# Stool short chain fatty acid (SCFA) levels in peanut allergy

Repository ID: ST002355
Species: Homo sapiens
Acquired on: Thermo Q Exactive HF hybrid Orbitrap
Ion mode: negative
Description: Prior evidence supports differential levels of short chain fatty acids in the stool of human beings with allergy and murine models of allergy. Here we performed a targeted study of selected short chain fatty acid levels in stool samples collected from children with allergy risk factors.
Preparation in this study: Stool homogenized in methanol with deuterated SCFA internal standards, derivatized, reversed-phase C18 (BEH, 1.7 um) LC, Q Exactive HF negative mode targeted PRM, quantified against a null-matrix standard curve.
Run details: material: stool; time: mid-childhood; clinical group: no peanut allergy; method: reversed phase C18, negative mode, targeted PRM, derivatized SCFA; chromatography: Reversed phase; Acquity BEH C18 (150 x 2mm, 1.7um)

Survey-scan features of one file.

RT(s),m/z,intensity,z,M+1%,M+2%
266,204.8924,1.3e4,-,-,-
266,387.8757,1.0e4,-,-,-
266,294.8852,9.5e3,-,-,-
266,216.8889,8.9e3,-,-,-
266,266.9099,8.5e3,-,-,-
266,189.8884,6.8e3,-,-,-
266,169.9067,6.5e3,-,-,-
266,168.9480,1.1e4,-,-,-
266,310.8874,9.4e3,-,-,-
266,237.8878,8.8e3,-,-,-
266,192.8899,8.2e3,-,-,-
266,281.8549,6.4e3,-,-,-
266,200.9858,8.2e3,-,-,-
266,308.8903,6.3e3,-,-,-
267,173.1176,1.0e4,-,-,-
267,181.0158,9.2e3,-,-,-
267,186.1129,8.9e3,-,-,-
267,275.9938,6.4e3,-,-,-
267,171.8312,1.6e4,-,-,-
267,180.9295,1.0e4,-,-,-
267,344.8221,1.0e4,-,-,-
267,269.9063,9.4e3,-,-,-
267,464.8788,8.8e3,-,-,-
267,223.0915,8.6e3,-,-,-
267,221.8422,8.1e3,-,-,-
267,171.9404,8.0e3,-,-,-
267,353.8567,7.4e3,-,-,-
267,327.8597,7.1e3,-,-,-
267,163.8461,7.0e3,-,-,-
267,386.8624,5.7e3,-,-,-
267,214.8920,9.4e3,-,-,-
267,292.8704,9.1e3,-,-,-
267,172.8295,8.3e3,-,-,-
267,159.9810,8.1e3,-,-,-
268,235.8619,1.7e4,-,-,-
268,174.9146,1.5e4,-,-,-
268,200.9401,1.1e4,-,-,-
268,171.0267,1.4e4,-,-,-
268,187.0606,7.7e3,-,-,-
268,319.8886,7.2e3,-,-,-
268,362.9027,9.0e3,-,-,-
268,250.9647,8.7e3,-,-,-
268,163.0392,8.3e3,-,-,-
268,172.9818,8.3e3,-,-,-
268,274.9604,7.8e3,-,-,-
268,345.9019,7.7e3,-,-,-
268,186.9387,7.5e3,-,-,-
268,189.0295,6.8e3,-,-,-
268,210.9367,6.6e3,-,-,-
269,191.9311,1.1e4,-,-,-
269,266.9098,7.1e3,-,-,-
269,283.9294,1.1e4,-,-,-
269,168.9474,9.8e3,-,-,-
269,160.9137,8.0e3,-,-,-
269,155.0453,7.8e3,-,-,-
269,393.8498,7.7e3,-,-,-
269,401.9257,6.6e3,-,-,-
269,208.9732,6.3e3,-,-,-
269,202.9605,5.7e3,-,-,-
269,208.9828,9.2e3,-,-,-
269,310.8874,8.1e3,-,-,-
269,387.8758,1.0e4,-,-,-
269,299.8509,9.8e3,-,-,-
269,306.8590,7.0e3,-,-,-
269,284.8863,6.5e3,-,-,-
269,299.8277,6.2e3,-,-,-
270,316.8875,1.4e4,-,-,-
270,308.8901,8.4e3,-,-,-
270,321.9117,7.8e3,-,-,-
270,179.9805,7.6e3,-,-,-
270,344.8221,9.3e3,-,-,-
270,226.8975,7.7e3,-,-,-
270,250.9156,7.3e3,-,-,-
270,255.9509,6.7e3,-,-,-
270,365.8493,6.3e3,-,-,-
270,295.1048,2.5e4,-,-,-
270,174.9142,1.5e4,-,-,-
270,353.8559,7.7e3,-,-,-
270,332.9322,7.6e3,-,-,-
270,201.9319,6.4e3,-,-,-
270,186.9116,6.1e3,-,-,-
270,235.8615,1.9e4,-,-,-
270,201.0764,9.0e3,-,-,-
270,319.8882,6.3e3,-,-,-
270,169.0862,5.8e3,-,-,-
271,298.9429,9.5e3,-,-,-
271,346.8020,7.5e3,-,-,-
271,222.9834,6.6e3,-,-,-
271,214.1072,6.2e3,-,-,-
271,160.9135,9.6e3,-,-,-
271,192.8898,8.6e3,-,-,-
271,316.8748,8.5e3,-,-,-
271,272.8804,8.0e3,-,-,-
272,429.8599,1.7e4,-,-,-
272,219.9309,1.7e4,-,-,-
272,292.9870,1.2e4,-,-,-
272,289.0239,1.2e4,-,-,-
272,237.9244,9.8e3,-,-,-
272,238.8705,7.3e3,-,-,-
272,186.8920,6.2e3,-,-,-
272,190.0140,2.1e4,-,-,-
272,298.9428,1.1e4,-,-,-
272,244.9853,9.1e3,-,-,-
272,276.9223,8.3e3,-,-,-
272,274.9604,7.8e3,-,-,-
272,261.9197,6.9e3,-,-,-
272,229.9370,6.6e3,-,-,-
272,159.9810,5.8e3,-,-,-
272,423.8433,5.2e3,-,-,-
272,369.9220,7.6e3,-,-,-
272,172.9289,7.5e3,-,-,-
272,169.0498,9.9e3,-,-,-
272,267.9238,7.5e3,-,-,-
273,158.0143,6.6e3,-,-,-
273,327.0012,6.5e3,-,-,-
273,391.8883,8.2e3,-,-,-
273,426.8073,7.6e3,-,-,-
273,201.9319,8.0e3,-,-,-
273,164.8353,7.6e3,-,-,-
273,162.9116,7.2e3,-,-,-
273,259.0138,1.4e4,-,-,-
273,259.9095,8.7e3,-,-,-
273,436.8776,7.5e3,-,-,-
274,183.0268,2.1e4,-,-,-
274,204.9663,1.0e4,-,-,-
274,373.9055,8.8e3,-,-,-
274,290.8736,8.7e3,-,-,-
274,438.8741,8.1e3,-,-,-
274,180.9294,1.1e4,-,-,-
274,163.0392,8.4e3,-,-,-
274,173.8283,7.2e3,-,-,-
274,171.9404,7.1e3,-,-,-
275,268.9208,7.7e3,-,-,-
275,214.0330,7.7e3,-,-,-
275,216.8890,7.4e3,-,-,-
275,198.0460,6.7e3,-,-,-
275,356.9242,6.0e3,-,-,-
275,226.0695,5.4e3,-,-,-
275,238.8898,1.1e4,-,-,-
275,168.9477,8.7e3,-,-,-
275,442.8944,7.3e3,-,-,-
275,244.1542,6.9e3,-,-,-
275,405.8768,6.8e3,-,-,-
275,293.0613,1.4e4,-,-,-
275,288.9535,6.2e3,-,-,-
275,235.8614,1.9e4,-,-,-
275,174.9141,1.6e4,-,-,-
275,226.8991,1.0e4,-,-,-
275,287.9162,6.2e3,-,-,-
275,310.8876,5.4e3,-,-,-
276,234.9340,7.7e3,-,-,-
276,353.8568,6.5e3,-,-,-
276,171.8309,1.4e4,-,-,-
276,172.8295,8.5e3,-,-,-
276,229.9371,6.5e3,-,-,-
277,231.8711,7.6e3,-,-,-
277,159.0848,7.4e3,-,-,-
277,207.9756,9.2e3,-,-,-
277,206.8398,7.7e3,-,-,-
277,321.9118,6.9e3,-,-,-
277,191.1072,6.6e3,-,-,-
277,246.9234,6.3e3,-,-,-
277,470.2525,1.8e4,-,-,-
277,171.8313,1.4e4,-,-,-
277,211.0972,9.5e3,-,-,-
277,186.8874,8.0e3,-,-,-
277,401.9259,7.6e3,-,-,-
277,388.8744,7.4e3,-,-,-
277,384.8848,6.7e3,-,-,-
277,155.0453,6.3e3,-,-,-
277,201.9056,8.4e3,-,-,-
277,275.9939,6.6e3,-,-,-
278,173.1176,9.8e3,-,-,-
278,181.0159,8.8e3,-,-,-
278,191.9294,8.6e3,-,-,-
278,298.9400,6.3e3,-,-,-
278,180.9302,9.4e3,-,-,-
278,332.9323,7.8e3,-,-,-
278,200.9191,7.5e3,-,-,-
278,189.0763,5.6e3,-,-,-
278,168.9481,9.6e3,-,-,-
278,373.1158,9.6e3,-,-,-
278,426.8073,7.4e3,-,-,-
278,325.9066,6.9e3,-,-,-
279,321.1206,8.2e3,-,-,-
279,284.9248,7.5e3,-,-,-
279,162.9117,7.4e3,-,-,-
279,353.8571,7.1e3,-,-,-
279,356.9244,6.8e3,-,-,-
279,214.8920,6.0e3,-,-,-
279,288.9535,5.7e3,-,-,-
279,391.8884,7.6e3,-,-,-
279,218.9341,6.8e3,-,-,-
279,405.8767,6.7e3,-,-,-
279,189.0295,6.1e3,-,-,-
279,389.8919,8.0e3,-,-,-
279,196.9434,1.5e4,-,-,-
279,220.9236,5.8e3,-,-,-
280,180.9293,9.3e3,-,-,-
280,168.9195,6.0e3,-,-,-
